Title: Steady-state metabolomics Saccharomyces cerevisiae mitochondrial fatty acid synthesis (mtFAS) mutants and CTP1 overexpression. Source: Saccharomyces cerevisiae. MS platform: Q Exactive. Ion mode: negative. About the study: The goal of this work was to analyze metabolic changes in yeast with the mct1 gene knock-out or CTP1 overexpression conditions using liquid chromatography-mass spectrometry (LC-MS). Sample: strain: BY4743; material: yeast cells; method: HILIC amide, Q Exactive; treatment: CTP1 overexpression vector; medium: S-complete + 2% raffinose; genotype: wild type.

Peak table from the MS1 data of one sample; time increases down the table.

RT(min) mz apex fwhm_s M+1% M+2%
5.12 173.058 1.5e6 9 - -
5.13 170.024 5.4e6 1 - -
5.14 104.026 3.5e6 6 - -
5.14 141.021 3.1e6 6 - -
5.14 158.056 2.7e6 10 - -
5.14 175.026 1.5e6 6 - -
5.14 156.032 1.5e6 6 - -
5.14 187.082 1.5e6 5 - -
5.14 144.044 2.6e6 6 - -
5.14 124.016 2.0e6 3 - -
5.14 168.032 1.3e6 1 - -
5.15 133.041 4.5e6 5 - -
5.15 84.029 2.2e6 6 - -
5.17 107.026 8.5e6 3 - -
5.17 82.041 4.4e6 2 - -
5.17 97.005 2.9e6 5 - -
5.17 122.056 1.9e6 9 - -
5.17 119.049 1.8e6 9 - -
5.17 121.056 1.5e6 4 - -
5.17 136.015 1.4e6 8 - -
5.18 136.052 6.0e6 1 - -
5.19 135.035 9.5e6 2 - -
5.19 134.042 4.7e6 2 - -
5.20 170.024 6.1e6 1 - -
5.20 192.034 5.4e6 1 12 -
5.20 172.021 2.1e6 2 - -
5.20 135.971 2.0e6 2 - -
5.21 135.895 5.7e6 1 - -
5.21 234.957 5.3e6 1 - -
5.21 279.039 4.5e6 1 - -
5.21 233.973 4.1e6 1 - -
5.21 137.987 1.3e6 3 - -
5.21 134.043 5.8e6 2 - -
5.21 150.042 1.7e6 14 - -
5.22 134.055 1.7e6 10 - -
5.23 120.021 8.0e6 3 - -
5.23 121.028 4.1e6 3 - -
5.23 106.045 2.2e6 3 - -
5.24 133.041 4.4e6 4 - -
5.24 97.005 3.1e6 2 - -
5.24 145.016 2.0e6 2 - -
5.25 134.055 1.3e6 2 - -
5.26 134.042 4.6e6 2 - -
5.26 234.957 7.7e6 1 - -
5.26 279.039 5.6e6 1 - -
5.26 82.041 5.2e6 2 - -
5.26 233.972 4.0e6 1 - -
5.26 268.095 2.5e6 1 - -
5.26 243.135 2.4e6 2 - -
5.26 254.116 2.1e6 2 - -
5.26 215.069 1.8e6 12 - -
5.26 280.095 1.5e6 2 - -
5.27 135.895 4.2e6 2 - -
5.27 135.971 2.1e6 1 - -
5.27 278.116 1.9e6 4 - -
5.27 94.005 1.7e6 2 - -
5.28 97.005 2.2e6 2 - -
5.28 170.047 5.7e6 2 - -
5.28 133.041 4.8e6 3 - -
5.28 131.041 3.4e6 1 - -
5.28 144.044 3.2e6 1 - -
5.28 238.085 3.0e6 2 - -
5.28 121.028 2.9e6 1 - -
5.28 141.021 2.7e6 1 - -
5.28 138.031 2.6e6 5 - -
5.28 174.042 2.4e6 8 - -
5.28 134.060 2.4e6 3 - -
5.28 171.032 2.4e6 1 - -
5.28 173.066 1.7e6 6 - -
5.28 279.111 1.7e6 7 - -
5.28 129.034 1.6e6 2 - -
5.28 121.056 1.5e6 2 - -
5.28 183.031 1.4e6 1 - -
5.29 82.041 4.4e6 2 - -
5.31 290.116 1.5e6 3 - -
5.31 234.957 6.2e6 2 - -
5.32 303.111 1.5e6 3 - -
5.32 141.021 4.1e6 1 - -
5.32 82.030 4.0e6 2 - -
5.32 131.041 2.7e6 2 - -
5.32 124.016 2.3e6 1 - -
5.32 168.032 1.7e6 4 - -
5.32 106.037 1.6e6 1 - -
5.32 114.010 1.3e6 3 - -
5.33 136.039 1.8e6 9 - -
5.34 133.041 3.4e6 1 - -
5.34 253.217 2.2e6 8 - -
5.34 590.277 1.6e6 4 - -
5.35 279.039 7.6e6 1 - -
5.35 233.973 4.7e6 3 - -
5.35 135.971 3.2e6 1 - -
5.35 281.036 2.6e6 1 - -
5.35 137.987 1.9e6 4 - -
5.36 82.030 5.0e6 2 - -
5.36 82.041 4.6e6 3 - -
5.36 97.005 3.2e6 2 - -
5.36 107.038 3.1e6 4 - -
5.37 106.045 2.2e6 4 - -
5.38 82.041 5.3e6 3 - -
5.38 530.283 4.2e6 8 - -
5.38 529.290 3.3e6 7 - -
5.39 81.046 3.0e6 6 - -
5.39 132.061 1.8e6 5 - -
5.39 121.028 4.0e6 5 - -
5.39 118.005 2.5e6 1 - -
5.39 133.016 2.0e6 5 - -
5.39 120.061 1.3e6 9 - -
5.40 279.039 5.2e6 2 - -
5.40 145.016 1.9e6 2 - -
5.41 255.233 1.3e6 6 - -
5.41 554.338 1.3e6 2 - -
5.42 251.069 1.4e6 4 - -
5.43 234.957 8.6e6 1 - -
5.44 82.030 4.4e6 3 - -
5.44 123.032 1.7e6 3 - -
5.45 205.073 4.7e6 29 - -
5.45 82.030 4.2e6 3 - -
5.45 99.020 4.2e6 2 - -
5.45 164.047 4.0e6 15 - -
5.45 107.038 3.5e6 2 - -
5.45 130.046 2.9e6 2 - -
5.45 97.005 2.7e6 2 - -
5.45 81.046 2.7e6 2 - -
5.45 197.058 2.3e6 5 - -
5.45 144.044 2.2e6 2 - -
5.45 132.061 1.9e6 2 - -
5.46 215.058 1.3e6 4 - -
5.46 243.062 8.8e6 6 - -
5.46 234.957 7.6e6 1 - -
5.46 134.895 4.0e6 2 - -
5.46 255.233 1.4e6 3 - -
5.46 555.305 1.4e6 5 - -
5.47 309.026 4.0e6 1 - -
5.47 530.283 4.4e6 7 - -
5.48 107.026 8.2e6 6 - -
5.48 82.041 4.6e6 4 - -
5.48 97.005 2.8e6 3 - -
5.48 121.028 2.7e6 3 - -
5.48 81.046 2.6e6 3 - -
5.48 134.024 2.5e6 13 - -
5.48 106.045 2.4e6 3 - -
5.48 110.025 1.7e6 23 - -
5.48 132.061 1.6e6 3 - -
5.48 134.041 1.3e6 1 - -
5.49 224.058 1.4e6 1 - -
5.49 276.100 1.7e6 7 - -
5.49 130.029 1.6e6 3 - -
5.50 479.297 5.7e6 9 - -
5.51 82.041 3.9e6 1 - -
5.52 234.957 9.0e6 1 - -
5.52 136.892 5.2e6 2 - -
5.52 135.971 1.8e6 1 - -
5.52 165.020 1.7e6 1 - -
5.53 279.039 4.0e6 2 - -
5.53 531.287 1.5e6 22 - -
5.53 293.052 6.1e6 4 - -
5.53 92.029 3.8e6 24 - -
5.53 117.929 1.6e6 11 - -
5.53 81.046 2.9e6 2 - -
5.54 576.342 2.7e6 4 - -
5.54 131.041 2.5e6 2 - -
5.54 93.029 2.4e6 9 - -
5.54 151.026 1.9e6 28 - -
5.54 119.049 1.7e6 6 - -
5.55 121.028 3.3e6 2 - -
5.55 144.021 2.5e6 4 - -
5.55 97.005 2.3e6 2 - -
5.55 82.030 6.2e6 5 - -
5.55 82.041 4.5e6 7 - -
5.55 81.046 2.6e6 5 - -
5.55 132.061 2.0e6 5 - -
5.55 91.034 1.7e6 8 - -
5.56 135.026 2.2e6 2 - -
5.56 610.246 1.5e6 4 - -
5.56 537.321 1.4e6 8 - -
5.57 168.032 1.6e6 2 - -
5.57 145.040 1.4e6 2 - -
5.58 141.021 3.0e6 2 - -
5.58 253.084 2.0e6 3 - -
5.58 107.026 8.9e6 20 - -
5.58 106.045 2.5e6 4 - -
5.58 186.042 2.1e6 4 - -
5.58 198.042 1.9e6 2 - -
5.58 106.046 1.5e6 2 - -
5.58 106.005 1.4e6 2 - -
5.59 234.957 8.3e6 2 - -
5.59 160.936 2.1e6 2 - -
5.59 112.986 1.6e6 2 - -
5.60 134.054 2.8e6 3 - -
5.60 136.039 2.0e6 4 - -
5.60 136.029 6.3e6 25 - -
5.60 309.026 4.3e6 4 - -
5.62 82.030 5.0e6 4 - -
5.63 234.957 6.9e6 2 - -
5.63 87.009 1.8e6 11 - -
5.63 71.014 1.3e6 12 - -
5.65 82.030 5.2e6 2 - -
5.65 82.041 4.9e6 3 - -
5.65 107.038 3.8e6 3 - -
5.65 121.028 3.4e6 2 - -
5.65 81.046 3.3e6 3 - -
5.67 133.053 8.0e6 2 - -
5.67 124.056 1.3e6 3 - -
5.69 82.030 5.4e6 2 - -
5.71 302.066 1.9e6 5 - -
5.71 602.333 1.4e6 20 - -
5.71 134.895 4.6e6 2 - -
5.71 226.093 1.4e6 3 - -
5.72 82.041 5.8e6 4 - -
5.72 145.016 2.4e6 4 - -
5.72 102.010 1.9e6 5 - -
5.72 124.016 1.8e6 2 - -
5.72 130.029 1.3e6 2 - -
5.72 197.083 2.9e6 16 - -
5.72 222.079 2.5e6 18 - -
5.73 81.046 3.9e6 3 - -
5.73 154.041 1.4e6 5 - -
5.73 93.046 1.4e6 28 - -
5.73 121.028 2.9e6 5 - -
5.73 120.061 1.4e6 15 - -
5.74 106.045 2.8e6 5 - -
5.76 283.264 1.3e6 21 - -
5.76 82.041 4.8e6 2 - -
5.77 133.056 1.4e6 11 - -
5.78 81.046 3.5e6 3 - -
5.79 136.892 4.7e6 2 - -
5.79 135.895 2.0e6 2 - -
5.79 550.188 1.7e6 1 - -
5.81 82.041 5.0e6 2 - -
5.81 81.046 3.8e6 6 - -
5.81 106.045 2.6e6 5 - -
5.81 188.083 1.4e6 14 - -
5.81 136.052 9.1e6 28 - -
5.81 123.057 7.1e6 24 - -
5.81 82.030 6.2e6 5 - -
5.81 133.041 5.9e6 22 - -
5.81 95.025 5.6e6 16 - -
5.81 161.084 5.5e6 23 - -
5.81 158.073 4.4e6 20 - -
5.81 97.041 2.6e6 11 - -
5.81 130.046 2.4e6 6 - -
5.81 452.280 1.5e6 8 - -
5.81 103.031 1.3e6 7 - -
5.82 526.315 2.8e6 3 28 -
5.82 509.300 2.6e6 6 - -
5.82 512.300 1.7e6 6 - -
5.83 82.041 4.7e6 3 - -
5.83 164.083 1.8e6 22 - -
5.83 131.062 1.7e6 10 - -
5.84 174.067 3.8e6 14 - -
5.84 170.073 2.3e6 17 - -
5.84 132.061 2.3e6 17 - -
5.84 129.034 1.9e6 4 - -
5.84 145.060 1.4e6 4 - -
5.85 135.051 1.6e6 16 - -
5.86 266.089 3.8e6 12 - -
5.86 452.267 3.4e6 7 - -
5.86 312.095 1.4e6 12 - -
5.87 466.257 1.6e6 4 - -
5.87 213.078 2.1e6 15 - -
5.87 242.105 1.8e6 19 - -
5.87 240.089 1.8e6 11 - -
5.87 215.094 1.5e6 16 - -
5.88 134.895 7.8e6 2 - -
5.91 134.895 7.1e6 1 - -
5.91 136.892 2.5e6 1 - -
5.91 176.083 2.1e6 18 - -
5.91 106.045 1.4e6 5 - -
5.91 82.030 5.5e6 1 - -
5.91 82.041 4.2e6 4 - -
5.91 135.057 3.0e6 14 - -
5.91 245.078 2.8e6 18 - -
5.91 117.046 2.4e6 14 - -
5.91 178.062 2.1e6 12 - -
5.91 94.030 1.5e6 8 - -
5.91 186.068 1.4e6 12 - -
5.92 96.960 8.6e6 13 - -
5.92 424.247 4.2e6 3 17 -
5.92 201.078 3.6e6 23 - -
5.92 121.028 2.0e6 2 - -
5.92 151.052 2.0e6 6 - -
5.92 129.046 2.0e6 19 - -
5.92 147.057 1.9e6 18 - -
5.93 396.216 3.9e6 3 21 -
5.93 82.041 3.5e6 2 - -
5.93 173.072 2.5e6 6 - -
5.94 82.030 4.3e6 3 - -
5.94 81.046 3.0e6 2 - -
5.96 136.892 3.3e6 2 - -
5.97 82.030 4.0e6 4 - -
5.97 82.041 3.2e6 3 - -
5.97 81.046 2.6e6 4 - -
5.97 435.252 1.4e6 5 - -
5.98 407.221 6.1e6 2 21 -
5.98 470.253 1.4e6 2 - -
5.98 453.237 1.3e6 3 - -
5.99 136.892 3.5e6 1 - -
5.99 98.025 3.4e6 4 - -
5.99 139.052 1.8e6 14 - -
6.00 101.000 1.4e6 2 - -
6.00 124.052 7.3e6 2 - -
6.00 82.041 2.9e6 2 - -
6.02 110.036 3.4e6 2 - -
6.02 470.253 1.4e6 2 - -
6.02 97.005 1.3e6 4 - -
6.03 396.216 1.4e6 2 - -
6.03 597.305 6.1e6 2 31 7
6.03 407.221 5.7e6 2 22 -
6.03 368.184 2.5e6 2 16 -
6.03 496.269 2.1e6 2 32 -
6.04 136.892 7.1e6 2 - -
6.04 135.895 2.6e6 2 - -
6.04 255.045 1.8e6 2 - -
6.04 194.906 1.6e6 2 - -
6.06 83.025 6.2e6 1 4 -
6.06 107.045 1.9e6 1 - -
6.06 82.041 1.4e6 1 - -
6.07 571.290 9.2e6 1 28 5
6.07 569.274 8.8e6 2 28 -
6.07 407.221 1.6e6 2 - -
6.08 96.960 5.1e6 2 - -
6.08 85.005 5.1e6 2 - -
6.08 122.025 3.7e6 2 6 -
6.08 122.036 1.9e6 2 - -
6.09 85.005 2.8e6 2 - -
6.12 494.253 3.5e6 1 24 -
6.12 569.274 3.3e6 1 29 -
6.12 571.290 2.6e6 1 - -
6.12 116.929 1.9e6 2 - -
6.12 543.258 1.6e6 1 23 -
6.13 85.005 3.2e6 2 - -
6.13 109.041 4.5e6 2 - -
6.13 83.025 4.1e6 2 - -
6.13 91.030 3.7e6 2 - -
6.13 93.010 3.0e6 7 - -
6.13 132.057 2.7e6 2 8 -
6.13 130.041 2.7e6 2 6 -
6.13 124.052 2.0e6 2 - -
6.13 122.036 1.8e6 2 4 -
6.13 148.052 1.8e6 2 - -
6.13 145.052 1.8e6 2 - -
6.13 118.041 1.6e6 2 - -
6.13 105.046 1.6e6 2 - -
6.13 131.037 1.6e6 1 - -
6.13 171.068 1.4e6 2 - -
6.13 157.052 1.4e6 2 7 -
6.13 116.026 1.3e6 2 - -
6.13 136.052 1.3e6 2 - -
6.14 107.037 1.4e6 2 - -
6.14 111.020 5.5e6 2 - -
6.14 155.010 2.9e6 2 - -
6.14 134.895 9.2e6 1 - -
6.15 515.226 1.4e6 1 - -
6.17 130.041 3.0e6 1 - -
6.17 132.057 2.6e6 1 - -
6.17 120.057 2.3e6 1 - -
6.17 131.037 1.8e6 1 - -
6.17 157.052 1.5e6 1 - -
6.17 118.041 1.5e6 1 - -
6.17 145.052 1.5e6 1 - -
6.17 105.046 1.5e6 1 - -
6.17 171.068 1.4e6 1 - -
6.18 134.895 5.7e6 2 - -
6.18 333.009 3.5e6 3 - -
6.18 133.051 9.4e6 1 6 -
6.18 85.005 4.3e6 2 - -
6.18 109.041 3.3e6 1 6 -
6.18 83.025 2.9e6 2 - -
6.18 96.960 2.2e6 2 - -
6.18 136.892 1.8e6 2 - -
6.19 254.935 4.1e6 2 - -
6.19 85.005 2.2e6 1 - -
6.22 133.051 6.9e6 1 - -
6.22 109.041 5.8e6 2 6 -
6.22 83.025 4.5e6 2 3 -
6.22 91.030 4.1e6 2 5 -
6.22 132.057 3.0e6 3 8 -
6.22 134.036 2.2e6 3 6 -
6.22 148.052 2.0e6 3 7 -
6.22 124.052 1.9e6 2 - -
6.22 122.036 1.9e6 2 - -
6.22 98.025 1.9e6 2 - -
6.22 145.052 1.7e6 1 8 12
6.22 92.026 1.7e6 2 - -
6.22 105.046 1.7e6 3 7 72
6.22 107.037 1.6e6 1 - -
6.22 118.041 1.6e6 3 - -
6.22 107.026 1.5e6 2 - -
6.22 136.052 1.4e6 3 - -
6.22 95.025 1.4e6 2 - -
6.23 85.005 2.9e6 2 - -
6.23 130.041 3.1e6 3 7 5
6.23 90.010 2.3e6 2 - -
6.23 93.010 2.2e6 1 - -
6.23 120.057 2.2e6 3 - -
6.23 131.037 2.0e6 2 8 -
6.23 171.068 1.7e6 3 - -
6.23 157.052 1.6e6 3 - -
6.23 116.026 1.5e6 3 7 -
6.24 83.025 1.4e6 2 - -
